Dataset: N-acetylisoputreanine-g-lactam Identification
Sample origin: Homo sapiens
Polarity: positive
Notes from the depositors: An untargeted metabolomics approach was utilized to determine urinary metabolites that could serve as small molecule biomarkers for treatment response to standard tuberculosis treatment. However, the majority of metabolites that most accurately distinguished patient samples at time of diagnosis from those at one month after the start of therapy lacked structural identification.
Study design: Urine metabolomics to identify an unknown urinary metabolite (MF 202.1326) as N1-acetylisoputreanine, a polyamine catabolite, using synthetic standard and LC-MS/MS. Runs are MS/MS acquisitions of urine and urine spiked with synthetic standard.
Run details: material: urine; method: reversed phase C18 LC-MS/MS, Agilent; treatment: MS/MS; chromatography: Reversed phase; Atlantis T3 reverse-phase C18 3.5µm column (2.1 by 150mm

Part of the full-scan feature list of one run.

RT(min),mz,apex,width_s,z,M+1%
2.24,852.080,4.4e3,8,-,-
2.27,372.000,3.3e4,13,1,6
2.27,393.981,1.3e4,13,-,-
2.27,721.009,7.5e3,11,-,-
2.27,699.026,7.3e3,13,-,-
2.27,818.986,6.8e3,13,-,-
2.27,1048.042,5.0e3,8,-,-
2.27,840.971,3.1e3,9,-,-
2.30,491.959,1.5e4,11,-,-
2.30,589.938,1.0e4,15,-,-
2.30,469.977,7.6e3,13,-,-
2.30,611.921,6.4e3,11,-,-
2.30,709.898,6.2e3,11,-,-
2.30,916.961,4.4e3,13,-,-
2.30,938.948,4.0e3,11,-,-
2.30,1025.812,3.4e3,9,-,-
2.30,1036.928,3.4e3,9,-,-
2.33,262.911,3.9e4,11,-,-
2.33,382.870,1.3e4,11,-,-
2.33,600.808,9.5e3,11,-,-
2.33,83.085,9.1e3,13,-,-
2.33,807.877,5.6e3,9,-,-
2.33,687.914,5.1e3,15,-,-
2.33,181.003,4.5e3,28,-,-
2.33,818.746,4.0e3,9,-,-
2.33,927.833,4.0e3,8,-,-
2.33,905.853,3.7e3,9,-,-
2.37,240.929,1.0e5,11,-,-
2.37,360.889,4.3e4,11,-,-
2.37,480.849,2.3e4,9,-,-
2.37,578.827,2.0e4,11,-,-
2.37,796.765,1.1e4,9,-,-
2.37,698.787,9.1e3,9,-,-
2.37,894.743,7.7e3,9,-,-
2.37,916.725,5.1e3,9,-,-
2.37,1014.702,4.9e3,9,-,-
2.37,181.000,4.5e3,19,-,-
2.40,120.968,2.7e5,11,-,-
2.40,338.906,6.6e4,9,-,-
2.40,458.867,4.3e4,11,-,-
2.40,218.946,3.2e4,11,-,-
2.40,159.019,2.0e4,11,-,-
2.40,676.806,1.7e4,9,-,-
2.40,556.845,1.6e4,9,-,-
2.40,436.884,1.2e4,11,-,-
2.40,774.783,9.9e3,9,-,-
2.40,992.718,5.6e3,13,-,-
2.40,654.824,4.9e3,8,-,-
2.40,872.762,4.2e3,9,-,-
2.40,1090.699,3.3e3,6,-,-
2.43,98.986,5.9e5,9,1,0
2.43,196.964,5.5e4,9,-,-
2.43,116.012,2.4e4,11,-,-
2.43,436.887,8.2e3,15,-,-
2.43,80.974,4.6e3,8,-,-
2.49,127.043,6.2e3,23,-,-
2.52,84.045,3.4e3,9,-,-
2.59,75.056,1.5e4,9,-,-
2.59,164.932,1.1e4,17,-,-
2.59,80.950,6.3e3,9,-,-
2.59,284.892,4.3e3,11,-,-
2.59,502.830,4.3e3,15,-,-
2.59,622.791,3.1e3,13,-,-
2.62,202.983,3.8e3,15,-,-
2.68,114.068,2.6e5,49,1,6
2.68,83.023,1.7e5,38,-,-
2.68,90.978,1.2e4,15,-,-
2.68,143.056,6.8e3,36,-,-
2.68,129.051,6.5e3,8,-,-
2.84,126.029,1.0e5,11,-,-
2.84,227.129,1.8e4,13,1,15
2.84,127.038,6.4e3,9,-,-
2.87,104.047,1.5e5,11,-,-
2.87,105.047,5.6e3,11,-,-
2.87,218.000,3.2e3,11,-,-
3.16,272.972,4.1e3,112,-,-
3.19,129.057,3.8e3,138,-,-
3.38,61.168,3.5e3,16,-,-
3.44,227.134,3.5e3,30,-,-
3.50,143.058,3.1e3,102,-,-
3.62,205.193,6.0e3,313,-,-
3.62,61.155,4.5e3,31,-,-
3.65,160.967,6.6e3,531,-,-
3.72,129.060,3.9e3,16,-,-
3.94,127.042,4.3e3,53,-,-
4.29,205.028,3.9e3,96,-,-
4.54,115.069,6.6e3,148,-,-
4.54,145.053,3.1e3,80,-,-
4.60,180.072,5.4e3,183,-,-
4.76,127.044,3.7e3,116,-,-
4.86,136.055,4.1e3,139,-,-
5.11,128.108,4.9e3,21,-,-
5.53,185.131,4.2e3,204,-,-
5.69,128.110,5.9e3,201,-,-
5.69,129.058,3.3e3,48,-,-
5.79,145.053,3.2e3,5,-,-
6.01,145.051,3.1e3,16,-,-
6.08,102.119,3.5e3,5,-,-
6.16,129.057,3.3e3,23,-,-
6.17,136.054,3.1e3,5,-,-
6.20,102.116,3.5e3,9,-,-
6.27,100.233,4.8e3,9,-,-
6.29,205.028,4.6e3,299,-,-
6.33,61.155,4.0e3,25,-,-
6.33,129.056,3.5e3,9,-,-
6.34,136.056,3.1e3,31,-,-
6.35,129.060,3.3e3,7,-,-
6.36,127.042,3.7e3,19,-,-
6.52,185.131,4.2e3,211,-,-
6.52,136.053,3.4e3,33,-,-
6.52,127.045,3.1e3,11,-,-
6.66,128.110,5.2e3,51,-,-
6.73,61.155,4.0e3,29,-,-
6.76,129.057,3.5e3,39,-,-
6.77,210.970,3.1e3,216,-,-
6.78,127.042,3.3e3,20,-,-
6.91,127.047,3.2e3,5,-,-
6.98,127.043,3.3e3,13,-,-
6.98,101.061,3.1e3,119,-,-
7.13,145.053,3.1e3,10,-,-
7.20,128.110,4.9e3,26,-,-
7.22,147.053,7.9e3,10,-,-
7.22,115.069,5.6e3,52,-,-
7.24,136.054,3.3e3,22,-,-
7.25,169.036,7.2e3,11,-,-
7.35,61.154,3.9e3,3,-,-
7.35,129.058,3.5e3,22,-,-
7.60,61.155,3.7e3,19,-,-
7.63,115.069,5.3e3,102,-,-
7.78,127.043,3.1e3,11,-,-
7.79,144.993,3.6e3,622,-,-
7.80,129.057,3.2e3,53,-,-
7.81,128.109,4.7e3,21,-,-
7.90,205.193,5.3e3,238,-,-
7.90,210.971,3.5e3,70,-,-
7.93,127.042,3.3e3,25,-,-
8.48,128.110,4.9e3,45,-,-
8.51,180.071,5.7e3,207,-,-
8.53,61.155,3.8e3,52,-,-
8.58,104.072,4.0e3,306,-,-
8.61,127.043,3.2e3,21,-,-
8.82,210.970,3.4e3,37,-,-
8.86,129.059,3.1e3,3,-,-
8.87,128.110,5.8e3,39,-,-
8.87,115.065,4.5e3,10,-,-
9.00,129.057,3.4e3,34,-,-
9.03,127.044,3.3e3,18,-,-
9.08,180.073,4.5e3,7,-,-
9.08,61.155,3.6e3,4,-,-
9.15,115.069,5.0e3,41,-,-
9.22,75.054,3.3e3,5,-,-
9.35,185.129,3.2e3,3,-,-
9.36,128.111,4.8e3,17,-,-
9.42,185.133,3.3e3,7,-,-
9.48,185.130,3.4e3,7,-,-
9.56,205.027,3.3e3,11,-,-
9.57,129.057,3.1e3,48,-,-
9.63,128.108,4.6e3,19,-,-
9.73,100.234,5.6e3,472,-,-
9.84,128.110,5.4e3,123,-,-
9.85,127.043,3.4e3,27,-,-
10.00,61.155,3.7e3,52,-,-
10.21,115.069,5.3e3,36,-,-
10.41,115.067,4.3e3,9,-,-
10.50,122.075,3.7e3,65,-,-
10.63,115.070,4.9e3,45,-,-
10.63,61.155,3.5e3,9,-,-
10.71,127.044,3.3e3,23,-,-
10.73,61.155,3.6e3,5,-,-
10.86,205.028,3.6e3,141,-,-
10.96,115.068,3.9e3,6,-,-
11.04,127.042,3.1e3,23,-,-
11.64,61.155,3.6e3,43,-,-
11.90,145.050,3.1e3,10,-,-
11.95,205.193,4.8e3,77,-,-
11.97,128.111,5.0e3,33,-,-
12.18,61.155,3.5e3,27,-,-
12.31,115.069,5.1e3,98,-,-
12.39,128.109,4.7e3,18,-,-
12.59,125.039,6.8e3,1012,-,-
12.67,61.155,3.5e3,11,-,-
12.88,115.068,4.3e3,7,-,-
12.97,115.072,4.8e3,5,-,-
13.05,61.154,3.6e3,35,-,-
13.42,118.944,7.4e3,1714,-,-
13.48,115.070,5.0e3,45,-,-
13.50,128.110,5.5e3,71,-,-
13.57,61.155,3.8e3,9,-,-
13.73,115.070,5.0e3,27,-,-
13.77,61.155,4.1e3,11,-,-
13.89,115.073,4.5e3,6,-,-
14.05,136.056,3.1e3,45,-,-
14.12,61.154,4.1e3,15,-,-
14.20,61.168,3.2e3,5,-,-
14.83,185.130,4.6e3,325,-,-
14.90,61.155,4.1e3,13,-,-
14.93,136.056,3.1e3,33,-,-
15.07,61.168,3.1e3,7,-,-
15.35,173.081,4.4e3,7,-,-
15.37,151.098,6.2e3,10,-,-
